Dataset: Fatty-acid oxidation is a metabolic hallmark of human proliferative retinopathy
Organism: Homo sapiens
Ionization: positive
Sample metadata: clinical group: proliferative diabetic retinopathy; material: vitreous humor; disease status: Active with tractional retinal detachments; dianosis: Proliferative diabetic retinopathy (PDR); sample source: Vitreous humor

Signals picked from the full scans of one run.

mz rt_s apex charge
159.030 327 3.3e5 -
141.004 327 2.0e5 -
183.113 328 2.3e6 -
553.177 328 1.3e6 1
208.072 328 6.8e5 -
157.097 328 2.9e5 -
768.553 328 1.5e5 -
186.076 329 7.7e5 -
350.071 329 3.6e5 -
111.020 329 3.4e5 -
126.055 329 3.0e5 -
328.090 329 2.8e5 -
278.032 329 2.2e5 -
345.116 329 1.9e5 -
666.602 329 1.7e5 -
109.522 329 1.4e5 -
204.087 329 1.3e6 -
74.096 329 1.3e6 -
97.969 329 4.3e5 -
131.930 329 4.0e5 -
287.889 329 3.8e5 -
186.981 329 2.9e5 -
110.522 329 2.7e5 -
145.097 329 2.5e5 -
109.022 329 2.4e5 -
328.915 329 2.4e5 -
190.061 329 2.1e5 -
180.088 329 2.1e5 -
142.962 329 1.9e5 -
97.514 329 1.8e5 -
564.101 329 1.8e5 -
214.085 329 1.6e5 -
182.129 329 1.5e5 -
138.055 330 8.0e5 -
350.095 330 4.0e5 -
86.060 330 3.9e5 -
141.102 330 2.5e5 -
345.120 330 2.1e5 -
367.113 330 2.0e5 -
750.543 330 2.0e5 1
305.134 330 1.7e5 -
479.152 330 1.7e5 -
385.118 330 1.5e5 -
124.076 330 6.4e5 -
153.067 330 5.6e5 -
342.139 330 4.5e5 -
141.983 330 2.1e5 -
318.887 330 2.0e5 -
194.104 330 1.5e5 -
373.172 331 1.7e5 -
223.105 331 1.4e5 -
152.074 331 1.7e6 1
352.089 331 1.1e6 -
350.096 331 6.0e5 -
152.284 331 4.9e5 -
216.069 331 4.6e5 -
159.030 331 3.3e5 -
351.083 331 3.3e5 -
151.858 331 3.1e5 -
152.061 331 2.2e5 -
419.255 331 1.6e5 -
205.108 331 1.6e5 -
151.857 331 1.4e5 -
330.139 332 7.6e5 -
368.057 332 3.1e5 -
174.052 332 2.7e5 -
152.080 332 2.5e5 -
152.064 332 2.4e5 -
224.000 332 2.2e5 -
129.055 332 2.1e5 -
428.062 332 1.6e5 -
98.013 332 1.5e5 -
152.067 332 1.3e6 -
295.102 332 5.6e5 -
152.076 332 4.3e5 -
139.042 332 3.8e5 -
305.124 332 2.9e5 -
373.150 332 1.7e5 -
106.050 332 1.6e5 -
108.044 332 1.5e5 -
172.956 333 2.0e6 -
709.117 333 1.1e6 1
342.139 333 7.4e5 -
174.953 333 5.8e5 -
173.128 333 3.5e5 -
161.082 333 3.4e5 -
346.127 333 2.7e5 -
111.063 333 2.6e5 -
140.996 333 2.0e5 -
82.024 333 1.7e5 -
174.957 333 1.7e5 -
425.049 333 1.7e5 -
393.240 333 3.9e5 -
401.192 333 3.0e5 -
134.060 333 2.5e5 -
376.267 333 1.5e5 -
83.060 334 1.8e6 -
372.140 334 9.5e5 -
479.166 334 8.9e5 1
384.115 334 8.4e5 -
367.062 334 6.9e5 -
257.113 334 6.2e5 1
87.520 334 2.8e5 -
204.090 334 1.4e5 -
323.121 334 8.9e5 -
154.077 334 6.8e5 -
301.139 334 6.7e5 1
353.092 334 2.4e5 -
328.116 334 1.7e5 -
369.129 334 1.5e5 -
139.988 335 5.5e5 -
131.930 335 5.4e5 -
89.507 335 5.0e5 -
110.522 335 4.3e5 -
159.030 335 3.3e5 -
417.999 335 2.8e5 -
400.032 335 2.2e5 -
145.032 335 2.0e5 -
133.927 335 1.6e5 -
170.961 335 1.5e5 -
382.022 335 2.1e6 1
423.048 335 1.7e6 1
138.995 335 1.6e6 -
172.956 335 1.5e6 -
113.964 335 1.3e6 -
154.990 335 9.4e5 -
159.969 335 8.5e5 -
180.990 335 6.4e5 -
183.988 335 6.3e5 -
97.969 335 5.6e5 -
139.963 335 5.2e5 -
174.953 335 4.3e5 -
111.020 335 3.7e5 -
186.981 335 3.4e5 -
143.959 335 2.8e5 -
140.996 335 2.5e5 -
213.983 335 2.2e5 -
305.087 335 2.1e5 -
184.985 336 8.8e5 -
181.988 336 3.6e5 -
136.062 336 3.2e5 -
391.284 336 2.8e5 -
140.962 336 2.5e5 -
224.011 336 2.5e5 -
183.986 336 2.4e5 -
112.018 336 2.0e5 -
384.165 336 1.8e5 -
181.053 336 1.0e6 1
163.042 336 5.8e5 -
373.144 336 2.8e5 -
423.025 336 2.5e5 -
324.125 336 1.7e5 -
445.120 336 1.6e5 -
84.044 336 1.5e5 -
152.121 336 1.5e5 -
350.074 337 5.1e5 -
153.068 337 4.4e5 -
350.075 337 3.9e5 -
327.069 337 3.7e5 -
174.052 337 2.9e5 -
348.069 337 2.4e5 -
731.099 337 1.8e5 1
109.101 337 1.6e5 -
388.135 338 1.8e6 -
141.000 338 1.4e6 -
326.378 338 2.4e5 1
263.110 338 1.8e5 -
513.387 338 1.5e5 -
139.988 338 3.5e5 -
265.118 338 2.4e5 -
131.930 338 2.3e5 -
180.087 338 1.9e5 -
507.182 338 1.6e5 -
139.963 338 1.5e5 -
159.030 339 3.1e5 -
372.259 339 1.9e5 -
74.096 340 1.5e6 -
389.138 340 2.5e5 -
135.101 340 2.5e5 -
374.158 340 2.2e5 -
214.084 340 1.9e5 -
349.183 340 1.9e5 -
427.207 340 1.6e5 1
133.086 340 1.4e5 -
162.076 340 6.5e5 1
367.238 340 4.9e5 1
360.362 340 2.2e5 1
199.144 340 1.8e5 -
83.060 341 1.7e6 -
321.119 341 6.0e5 -
298.347 341 3.4e5 -
99.080 341 3.3e5 -
275.124 341 3.3e5 -
699.162 341 2.6e5 1
373.173 341 2.1e5 -
140.107 341 2.2e6 1
171.149 341 1.8e6 -
214.095 341 2.1e5 -
215.089 341 2.0e5 -
372.066 342 2.7e5 1
214.085 342 1.5e5 -
151.096 342 1.4e5 -
332.331 343 9.7e5 1
164.074 343 2.2e5 -
299.162 343 2.0e5 -
214.084 343 1.7e5 -
585.271 343 2.2e6 1
277.089 344 3.5e5 -
83.060 344 1.6e6 -
222.185 344 4.6e5 1
355.190 344 3.3e5 1
113.964 345 2.3e6 -
154.990 345 1.4e6 -
118.065 345 1.3e6 -
139.988 345 1.2e6 -
159.969 345 1.2e6 -
131.930 345 1.0e6 -
180.990 345 9.4e5 -
174.953 345 9.2e5 -
111.020 345 7.6e5 -
287.889 345 7.4e5 -
186.981 345 6.7e5 -
181.988 345 6.6e5 -
140.038 345 6.3e5 -
139.963 345 6.2e5 -
97.969 345 6.0e5 -
140.996 345 5.2e5 -
140.962 345 4.8e5 -
213.983 345 4.2e5 -
89.507 345 3.7e5 -
224.011 345 3.6e5 -
299.889 345 3.1e5 -
133.927 345 2.5e5 -
145.954 345 2.1e5 -
270.315 345 2.1e5 -
112.018 345 2.1e5 -
142.991 345 1.8e5 -
142.959 345 1.6e5 -
99.512 345 1.5e5 -
186.076 345 1.5e5 -
201.991 345 1.5e5 -
141.000 345 1.5e6 1
167.074 345 4.1e5 1
159.030 345 2.9e5 -
185.134 345 2.8e5 -
305.134 345 2.3e5 -
320.204 345 1.7e5 -
435.157 346 1.3e6 1
261.098 346 3.8e5 1
191.091 346 3.5e5 -
244.079 346 3.5e5 -
337.180 346 2.0e5 -
214.095 346 1.8e5 -
87.044 346 1.5e5 -
273.108 346 1.5e5 -
163.096 346 9.7e5 1
263.074 346 9.3e5 1
304.300 346 6.8e5 1
202.064 346 2.8e5 -
107.070 346 2.1e5 -
143.118 347 1.7e6 1
201.123 347 4.1e5 -
207.110 347 4.0e5 -
364.121 347 2.7e5 -
167.118 347 2.0e5 -
175.071 347 1.8e6 1
112.050 347 1.3e6 1
254.160 347 1.3e6 1
262.180 347 3.6e5 1
83.060 348 1.6e6 -
166.072 348 5.9e5 -
258.108 348 3.1e5 -
318.886 348 1.8e5 -
185.124 348 1.8e5 -
214.155 349 1.6e6 1
141.000 349 1.2e6 -
154.123 349 3.3e5 -
262.038 349 2.1e6 1
368.425 349 1.4e6 1
197.128 349 1.7e5 -
216.032 349 1.6e5 -
224.113 350 7.8e5 1
413.141 350 2.3e5 1
108.044 350 1.5e5 -
396.069 351 4.7e5 -
183.068 351 2.8e5 -
530.104 351 1.4e5 -
375.140 351 1.7e6 1
246.095 351 8.4e5 1
358.113 351 6.6e5 1
364.121 351 5.7e5 -
167.069 351 2.1e5 -
523.178 351 1.5e5 -
571.429 351 1.4e5 2
402.077 351 1.4e5 -
140.082 352 4.8e5 -
256.263 352 1.4e5 -
340.394 352 2.5e5 1
202.216 352 1.9e5 -
183.084 353 8.3e5 -
186.221 353 4.4e5 -
184.064 353 2.0e5 -
245.074 354 3.6e5 -
114.091 354 8.3e5 -
258.279 354 3.6e5 1
358.227 354 1.5e5 -
182.962 355 2.8e5 -
242.284 355 2.6e5 1
233.190 355 1.9e5 1
372.243 355 1.8e5 1
330.337 355 1.4e5 -
184.985 355 9.9e5 -
430.389 355 7.1e5 1
312.362 355 4.6e5 1
143.959 355 3.6e5 -
299.889 355 3.3e5 -
140.962 355 2.4e5 -
158.961 355 2.1e5 -
303.884 355 2.1e5 -
494.812 355 2.0e5 -
272.258 355 2.0e5 -
214.084 355 1.8e5 -
490.817 355 1.7e5 -
169.977 355 1.5e5 -
200.237 356 2.6e5 -
557.413 356 1.7e5 2
145.049 356 1.4e5 -
244.093 356 1.1e6 1
428.373 356 4.8e5 1
245.186 356 2.4e5 -
487.178 356 2.2e5 -
184.985 357 1.2e6 -
266.075 357 4.7e5 1
200.972 357 1.9e5 -
110.521 357 1.4e5 -
118.065 357 1.1e6 -
160.097 357 2.4e5 -
164.074 357 2.2e5 -
254.084 357 1.5e5 -
138.995 358 2.1e6 1
113.964 358 1.8e6 -
159.969 358 1.3e6 -
154.990 358 1.2e6 -
180.990 358 8.5e5 -
287.889 358 8.4e5 -
131.930 358 7.5e5 -
139.988 358 7.3e5 -
97.969 358 6.4e5 -
402.358 358 5.9e5 1
139.963 358 5.8e5 -
328.915 358 5.3e5 -
111.020 358 5.2e5 -
186.981 358 5.0e5 -
89.507 358 4.7e5 -
318.886 358 3.8e5 -
213.983 358 3.7e5 -
181.988 358 3.3e5 -
183.985 358 3.1e5 1
142.962 358 2.9e5 -
302.305 358 2.8e5 1
224.011 358 2.7e5 -
141.983 358 2.4e5 -
109.022 358 2.4e5 -
112.018 358 2.2e5 -
133.927 358 2.1e5 -
142.959 358 2.0e5 -
328.892 358 1.9e5 -
99.014 358 1.9e5 -
277.860 358 1.8e5 -
201.991 358 1.4e5 -
354.932 358 1.4e5 -
146.081 359 1.6e6 1
230.248 359 8.6e5 1
217.107 359 6.7e5 -
230.140 359 5.5e5 -
300.165 359 4.8e5 1
152.043 359 3.2e5 -
284.331 359 3.0e5 1
153.058 359 2.2e5 -
231.170 359 6.0e5 -
293.063 359 2.6e5 -
487.167 359 2.1e5 1
311.175 359 1.9e5 -
593.442 359 1.7e5 2
259.115 360 6.0e5 -
102.066 360 3.7e5 -
457.156 360 3.4e5 1
131.058 360 3.1e5 -
321.037 360 2.8e5 -
122.096 360 2.5e5 -
152.043 361 1.6e6 -
339.207 361 8.7e5 1
364.121 361 6.2e5 -
278.248 361 4.5e5 1
219.174 361 1.7e5 -
126.022 362 1.8e6 -
297.140 362 6.4e5 1
290.269 362 1.9e5 1
274.274 363 2.1e6 1
342.264 363 1.1e6 1
